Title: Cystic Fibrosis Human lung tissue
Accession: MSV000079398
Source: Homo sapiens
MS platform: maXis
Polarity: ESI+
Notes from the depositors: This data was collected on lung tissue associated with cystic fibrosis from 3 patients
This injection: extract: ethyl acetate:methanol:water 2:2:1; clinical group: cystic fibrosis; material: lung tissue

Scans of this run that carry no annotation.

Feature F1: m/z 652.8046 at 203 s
(652.805, 10000) (226.119, 2227) (129.101, 1788) (258.140, 1512) (213.089, 1299) (244.125, 1223) (545.206, 1073) (344.128, 947) (130.087, 909) (415.160, 822)

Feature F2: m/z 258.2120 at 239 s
(258.211, 10000) (100.113, 881) (249.208, 726) (161.130, 312) (99.106, 285) (98.097, 281)

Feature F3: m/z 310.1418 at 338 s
(310.140, 10000) (148.111, 2534) (117.070, 164) (149.114, 164) (118.074, 161)

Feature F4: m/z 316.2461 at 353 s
(316.245, 10000) (257.172, 1453)

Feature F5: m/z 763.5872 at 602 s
(184.071, 10000) (760.580, 2405) (759.570, 1920) (185.074, 1094) (761.579, 992) (125.000, 527) (186.074, 472) (577.511, 333) (166.063, 251)

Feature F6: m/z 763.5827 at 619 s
(184.073, 10000) (759.574, 1747) (760.577, 1357) (185.076, 939) (761.581, 886) (125.002, 346) (627.538, 281) (186.076, 256)

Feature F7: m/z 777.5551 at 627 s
(146.980, 10000) (575.501, 4121) (597.479, 2632) (721.477, 1987) (184.070, 1942) (441.239, 1182) (774.629, 1166) (775.652, 906) (465.242, 891) (598.492, 837)

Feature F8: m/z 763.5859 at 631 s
(184.072, 10000) (760.575, 1901) (759.572, 1741) (185.075, 1360) (761.584, 911) (186.076, 397) (125.000, 243)

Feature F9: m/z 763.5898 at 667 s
(184.071, 10000) (759.565, 2449) (760.578, 1938) (185.074, 1570) (761.585, 1248) (186.075, 313) (577.515, 283) (742.530, 271) (627.540, 246) (125.001, 231)

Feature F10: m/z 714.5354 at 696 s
(184.070, 10000) (124.998, 1503) (577.519, 596) (714.526, 515)

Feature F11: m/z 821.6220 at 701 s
(184.072, 10000) (821.628, 1727) (124.998, 756) (817.592, 644) (146.980, 520) (818.615, 520)

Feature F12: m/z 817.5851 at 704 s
(184.072, 10000) (817.578, 1366) (813.616, 1360) (814.612, 1250) (185.074, 1073) (815.683, 969) (629.549, 951) (337.268, 891) (338.273, 677) (813.689, 665)

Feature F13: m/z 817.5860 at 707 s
(184.072, 10000) (629.555, 1824) (337.267, 1060) (814.679, 984) (186.075, 864) (481.228, 864) (361.273, 830) (814.637, 792) (185.075, 729) (124.998, 720)

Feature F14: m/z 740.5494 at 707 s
(184.072, 10000) (603.528, 1215) (740.540, 943) (146.985, 567) (124.997, 407) (337.267, 352) (663.480, 312) (604.520, 308)

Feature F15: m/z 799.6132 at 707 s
(184.072, 10000) (796.614, 2322) (795.606, 1752) (185.073, 1155) (797.616, 876) (124.999, 621) (104.106, 331) (796.514, 316) (797.522, 316) (618.450, 263)

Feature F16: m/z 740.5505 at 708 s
(184.071, 10000) (124.999, 746) (603.529, 629) (740.553, 511) (502.316, 332)

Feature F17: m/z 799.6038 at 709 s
(184.072, 10000) (796.612, 2737) (185.074, 1576) (797.619, 1298) (795.606, 1146) (799.604, 495) (797.497, 384) (124.995, 269) (797.536, 256) (186.074, 234)

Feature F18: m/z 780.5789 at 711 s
(184.072, 10000) (780.581, 1156) (778.534, 953) (185.075, 478) (104.111, 376) (124.997, 288)

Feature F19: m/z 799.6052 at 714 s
(184.072, 10000) (797.617, 2245) (796.621, 1667) (795.604, 912) (185.075, 875) (799.610, 773) (186.077, 500) (125.000, 466)

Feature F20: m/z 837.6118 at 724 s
(184.071, 10000) (837.605, 2397) (339.283, 1262) (337.268, 1205) (386.278, 1116) (185.078, 1097) (124.998, 1091) (834.583, 1065) (385.265, 970) (833.562, 945)

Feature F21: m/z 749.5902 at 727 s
(184.073, 10000) (747.610, 2742) (746.599, 2649) (361.269, 1395) (745.581, 1340) (185.075, 1329) (392.290, 1137) (611.527, 802) (484.287, 571) (749.589, 566)

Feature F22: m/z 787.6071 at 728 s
(184.072, 10000) (339.290, 1832) (337.276, 1700) (787.607, 1259) (784.585, 1068) (599.507, 967) (124.999, 913) (185.075, 877) (785.591, 806) (313.273, 698)

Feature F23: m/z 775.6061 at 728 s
(184.073, 10000) (772.599, 1194) (775.604, 897) (185.074, 758) (125.000, 558) (773.592, 509) (339.290, 455)

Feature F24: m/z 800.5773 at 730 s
(184.073, 10000) (797.632, 1738) (185.078, 1406) (124.999, 1249) (798.607, 1086) (800.578, 1056) (796.624, 790) (186.082, 712) (798.546, 694) (798.645, 658)

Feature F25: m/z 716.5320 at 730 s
(184.073, 10000) (577.516, 635) (185.076, 605) (716.543, 510)

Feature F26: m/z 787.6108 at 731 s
(184.075, 10000) (337.275, 5752) (339.291, 4980) (784.584, 1722) (599.506, 1522) (785.604, 1493) (787.611, 1316) (340.291, 1190) (600.513, 1168) (757.544, 924)

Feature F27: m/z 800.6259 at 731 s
(184.074, 10000) (797.636, 1484) (798.598, 1268) (796.629, 1187) (125.001, 657) (185.078, 583) (796.536, 536)

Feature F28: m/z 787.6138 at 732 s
(184.075, 10000) (339.291, 6367) (337.278, 4832) (784.583, 1506) (787.609, 905) (340.294, 899) (599.517, 883) (338.283, 756) (186.081, 706) (361.279, 656)

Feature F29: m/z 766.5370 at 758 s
(184.070, 10000) (575.495, 6182) (576.503, 3701) (762.582, 3047) (185.072, 2125) (195.000, 1373) (577.495, 1368) (763.584, 1247) (186.074, 1028) (124.999, 689)

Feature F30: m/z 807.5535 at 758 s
(184.070, 10000) (185.074, 544) (124.999, 485)

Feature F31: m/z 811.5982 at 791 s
(184.071, 10000) (811.598, 1078) (124.997, 717) (808.561, 656) (185.074, 636) (807.565, 636) (809.567, 430) (264.260, 287) (625.509, 267) (98.983, 236)

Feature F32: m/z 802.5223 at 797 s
(184.070, 10000) (125.000, 659) (185.073, 604) (798.536, 378) (800.596, 355)

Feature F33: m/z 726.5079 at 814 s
(184.071, 10000)

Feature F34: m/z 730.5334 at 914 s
(184.073, 10000) (730.537, 3416)

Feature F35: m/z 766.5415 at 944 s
(184.071, 10000) (762.594, 2759) (185.074, 1732) (625.515, 1472) (186.080, 1201) (766.545, 1068) (763.589, 1045) (764.593, 993) (626.520, 872) (577.529, 831)

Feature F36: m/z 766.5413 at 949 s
(184.073, 10000) (185.075, 2891) (762.600, 1997) (763.595, 1602) (625.520, 1289) (186.077, 1155) (766.538, 1104) (185.993, 721) (579.539, 626) (626.528, 626)

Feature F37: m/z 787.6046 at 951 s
(184.073, 10000) (787.603, 2063) (185.076, 910) (783.575, 786) (784.578, 499) (125.001, 451) (186.078, 420) (785.569, 289) (785.608, 284) (605.557, 233)

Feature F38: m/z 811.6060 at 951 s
(184.073, 10000) (811.607, 1683) (185.074, 972) (807.558, 624) (808.589, 421) (809.594, 368) (186.079, 309) (146.980, 276) (124.999, 260)

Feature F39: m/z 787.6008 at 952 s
(184.072, 10000) (787.597, 1027) (185.075, 696) (783.568, 514) (125.000, 399) (784.571, 386) (186.074, 274)

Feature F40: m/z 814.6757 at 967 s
(184.073, 10000) (812.613, 2114) (185.074, 1356) (810.597, 1316) (811.611, 1141) (811.677, 688) (104.108, 648) (125.001, 523) (814.675, 518)

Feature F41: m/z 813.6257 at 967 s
(184.072, 10000) (811.600, 2227) (810.599, 2207) (185.076, 1222) (813.616, 856) (809.585, 707) (207.999, 318)

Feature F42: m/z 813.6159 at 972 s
(184.071, 10000) (185.075, 1971) (810.590, 1500) (809.587, 1494) (811.602, 1032) (124.998, 737) (813.617, 447) (186.071, 428)

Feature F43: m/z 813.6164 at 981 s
(184.070, 10000) (809.581, 2520) (810.585, 2070) (811.588, 1150) (185.073, 901) (186.074, 557) (811.649, 423) (813.613, 410)

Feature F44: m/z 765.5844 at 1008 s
(184.072, 10000) (762.593, 2588) (185.076, 1724) (761.589, 1677) (763.589, 1256) (627.527, 1091) (125.001, 841) (732.557, 609) (186.075, 586) (577.511, 449)

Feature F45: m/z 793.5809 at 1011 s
(184.071, 10000) (789.607, 1217) (185.075, 1028) (732.541, 1002) (733.549, 824) (186.076, 693) (605.549, 582) (651.531, 540) (603.539, 535) (791.611, 525)

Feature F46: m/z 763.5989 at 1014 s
(184.072, 10000) (760.581, 2659) (761.583, 2181) (185.075, 1047) (759.571, 490) (763.593, 489) (124.999, 361)

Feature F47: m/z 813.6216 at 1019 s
(184.072, 10000) (809.580, 1592) (185.074, 1520) (811.593, 1243) (810.594, 1047) (627.531, 860) (813.630, 724) (146.981, 707) (341.301, 685) (186.076, 600)

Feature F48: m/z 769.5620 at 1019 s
(184.072, 10000) (146.982, 1525) (766.560, 1519) (185.076, 972) (754.542, 966) (124.998, 922) (769.562, 703) (732.542, 652) (758.572, 590) (571.450, 565)
